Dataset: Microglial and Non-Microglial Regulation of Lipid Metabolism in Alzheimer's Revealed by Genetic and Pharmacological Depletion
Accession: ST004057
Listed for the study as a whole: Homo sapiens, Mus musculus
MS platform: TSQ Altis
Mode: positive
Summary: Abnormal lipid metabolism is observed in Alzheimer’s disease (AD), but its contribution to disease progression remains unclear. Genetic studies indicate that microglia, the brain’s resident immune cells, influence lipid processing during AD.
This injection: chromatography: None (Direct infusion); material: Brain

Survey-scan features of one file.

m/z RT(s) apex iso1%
856.9 378 1.9e5 -
953.0 378 1.7e5 -
858.9 378 1.5e5 -
804.9 379 2.5e5 -
756.9 379 2.5e5 -
666.6 379 2.3e5 -
704.7 379 2.2e5 -
898.5 379 2.1e5 -
881.3 379 2.0e5 -
600.8 379 1.9e5 -
869.7 379 1.8e5 -
980.3 379 1.7e5 -
960.2 379 1.5e5 -
703.1 380 2.5e5 -
701.9 380 2.4e5 -
708.7 380 2.3e5 -
607.9 380 2.3e5 -
912.3 380 2.2e5 -
953.7 380 2.0e5 -
645.6 380 1.8e5 -
897.9 380 1.7e5 -
910.0 380 1.7e5 -
959.2 380 1.5e5 -
928.0 380 1.9e5 -
611.8 380 1.9e5 -
900.9 380 1.8e5 -
844.8 380 1.8e5 -
988.1 380 1.8e5 -
908.8 380 1.7e5 -
979.3 380 1.6e5 -
852.8 380 1.1e5 -
730.9 381 2.6e5 -
710.1 381 2.6e5 -
625.9 381 2.2e5 -
718.0 381 2.1e5 -
965.7 381 1.6e5 -
981.7 381 1.6e5 -
872.6 382 2.3e5 -
900.5 382 2.2e5 -
911.8 382 1.4e5 -
686.1 383 2.6e5 -
977.1 383 2.5e5 47
822.8 383 2.4e5 -
623.6 383 1.7e5 -
963.2 383 1.6e5 -
997.0 383 1.4e5 -
807.8 384 2.4e5 -
942.6 384 2.3e5 -
778.9 384 2.3e5 -
866.7 384 2.2e5 -
717.5 384 2.1e5 -
949.6 384 1.9e5 -
614.5 384 2.5e5 -
915.4 384 2.5e5 -
610.0 384 2.4e5 -
921.8 384 2.0e5 -
990.4 384 1.7e5 -
627.7 384 1.7e5 -
986.5 384 1.7e5 -
917.2 384 1.3e5 -
999.6 384 7.6e4 -
939.2 385 2.1e5 -
658.6 385 2.1e5 -
728.7 385 1.8e5 -
720.0 385 1.8e5 -
911.2 385 1.6e5 -
671.0 386 2.3e5 -
672.6 386 1.9e5 -
956.9 386 1.8e5 -
889.1 386 1.7e5 -
749.0 387 2.6e5 -
636.6 387 2.3e5 -
864.5 387 2.1e5 -
871.0 387 2.1e5 -
982.7 387 1.7e5 -
959.5 387 1.5e5 -
923.8 387 1.3e5 -
630.2 388 2.5e5 -
617.7 388 2.4e5 -
901.2 388 2.0e5 -
842.2 388 1.8e5 -
934.1 388 1.6e5 -
665.2 388 2.5e5 -
857.5 388 2.3e5 -
844.7 388 2.2e5 -
684.6 388 2.2e5 -
704.6 388 2.1e5 -
674.7 388 2.1e5 -
851.1 388 2.0e5 -
904.6 388 1.9e5 -
893.3 388 1.7e5 -
969.4 388 1.7e5 -
995.7 388 1.4e5 -
673.3 389 2.6e5 -
720.5 389 2.4e5 -
644.4 389 2.2e5 -
995.1 389 1.9e5 -
949.2 389 1.4e5 -
824.8 390 2.6e5 -
650.0 390 2.5e5 -
759.2 390 2.5e5 -
900.2 390 2.0e5 -
952.3 390 1.8e5 69
856.8 390 1.7e5 -
994.3 390 1.5e5 -
966.2 390 1.4e5 -
661.0 391 2.3e5 -
666.2 391 2.2e5 -
686.5 391 2.1e5 -
989.4 391 1.7e5 -
990.4 392 2.5e5 -
888.6 392 2.4e5 -
851.7 392 2.0e5 -
690.5 392 1.9e5 -
951.6 392 1.8e5 -
861.1 392 1.8e5 -
917.9 392 1.7e5 86
822.1 392 1.7e5 -
620.7 392 1.7e5 -
861.8 392 1.9e5 -
905.2 392 1.9e5 -
866.0 392 1.8e5 -
961.2 392 1.6e5 -
960.1 392 1.6e5 -
748.0 393 2.4e5 -
668.3 393 2.4e5 -
967.7 393 2.4e5 69
640.0 393 2.1e5 -
924.3 393 1.9e5 -
969.7 393 1.8e5 -
887.5 393 1.7e5 -
885.9 393 1.6e5 -
919.8 393 1.6e5 -
990.8 393 1.6e5 -
873.1 393 1.3e5 -
921.1 394 2.5e5 -
674.0 394 2.4e5 -
915.0 394 2.1e5 -
898.0 394 1.8e5 -
671.7 394 1.5e5 -
625.9 395 2.2e5 -
909.1 395 2.0e5 -
973.1 395 1.4e5 -
979.0 395 1.3e5 -
733.1 396 2.5e5 -
688.9 396 2.4e5 -
751.1 396 2.1e5 -
997.1 396 1.4e5 -
975.1 396 1.4e5 -
820.0 396 2.6e5 -
609.5 396 2.4e5 -
604.1 396 2.2e5 -
907.2 396 1.6e5 -
992.1 396 1.5e5 -
896.3 397 2.5e5 -
984.3 397 2.4e5 -
614.2 397 2.3e5 -
628.6 397 2.2e5 -
687.4 397 2.1e5 -
989.8 397 2.0e5 -
894.3 397 1.8e5 -
952.8 397 1.6e5 -
759.6 398 2.6e5 -
712.6 398 2.4e5 -
660.6 398 2.1e5 -
979.8 398 1.9e5 -
734.9 398 1.8e5 -
993.8 398 1.4e5 -
988.9 398 1.3e5 -
965.1 398 1.1e5 -
619.7 399 2.6e5 -
648.8 399 2.3e5 -
923.5 399 2.0e5 -
773.8 399 2.0e5 -
957.0 399 1.9e5 -
642.6 399 1.4e5 -
690.2 400 2.4e5 -
982.8 400 2.0e5 -
858.0 400 1.9e5 -
650.6 400 1.9e5 -
833.9 400 1.8e5 -
935.3 400 1.6e5 -
889.9 400 1.5e5 -
708.3 400 2.6e5 -
729.0 400 2.5e5 -
870.9 400 2.3e5 -
826.9 400 1.9e5 -
958.8 400 1.8e5 89
898.2 400 1.8e5 89
944.1 400 1.4e5 -
658.8 401 2.2e5 -
998.8 401 2.2e5 -
859.0 401 1.8e5 -
877.8 401 1.6e5 -
922.9 401 1.5e5 -
908.1 401 1.4e5 -
994.7 401 1.4e5 -
966.0 401 1.4e5 -
943.1 401 1.3e5 -
934.8 401 1.1e5 -
616.9 402 2.3e5 -
835.1 402 2.0e5 -
620.9 403 2.6e5 -
664.5 403 2.4e5 -
883.7 403 2.2e5 -
896.9 403 2.0e5 -
658.1 403 2.0e5 -
991.3 403 1.7e5 -
938.1 403 1.6e5 -
646.9 404 2.6e5 -
913.3 404 2.2e5 -
900.6 404 2.1e5 -
845.0 404 2.1e5 -
907.6 404 1.9e5 -
981.1 404 1.7e5 -
904.7 404 1.6e5 -
968.0 404 1.2e5 -
917.2 404 1.7e5 -
957.9 404 1.7e5 -
984.8 404 1.3e5 -
865.0 405 2.3e5 -
954.0 405 2.3e5 -
749.9 405 2.2e5 -
602.6 405 2.2e5 -
962.6 405 1.9e5 -
920.7 405 1.9e5 -
608.7 405 1.7e5 -
894.8 405 1.6e5 -
989.2 405 1.4e5 -
828.2 406 2.5e5 -
703.8 406 2.2e5 -
657.5 406 1.9e5 -
640.6 406 1.9e5 -
926.2 406 1.4e5 -
746.9 407 2.6e5 -
751.1 407 2.4e5 -
902.2 407 2.2e5 -
834.0 407 1.8e5 -
996.5 407 1.8e5 -
728.0 408 2.3e5 -
702.1 408 1.9e5 -
952.7 408 1.5e5 -
985.7 408 1.1e5 -
853.3 409 2.4e5 -
830.8 409 2.2e5 -
707.1 410 2.5e5 -
784.9 410 2.4e5 -
709.1 410 2.2e5 -
656.7 410 1.8e5 -
871.9 410 1.3e5 -
759.7 411 2.2e5 -
678.3 411 2.0e5 -
863.1 411 1.8e5 -
874.0 411 9.7e4 -
801.7 412 2.6e5 -
687.1 412 2.6e5 -
853.9 412 2.5e5 -
824.9 412 1.6e5 -
939.9 412 1.6e5 -
716.7 412 1.6e5 -
923.9 412 1.4e5 -
895.7 412 1.9e5 -
932.5 412 1.8e5 -
960.0 412 1.4e5 -
917.9 413 1.8e5 -
937.0 413 1.6e5 -
961.4 413 1.3e5 -
661.1 415 2.4e5 -
762.0 415 2.0e5 -
982.0 415 1.6e5 -
872.7 416 2.0e5 -
869.6 416 1.9e5 -
620.5 417 1.8e5 -
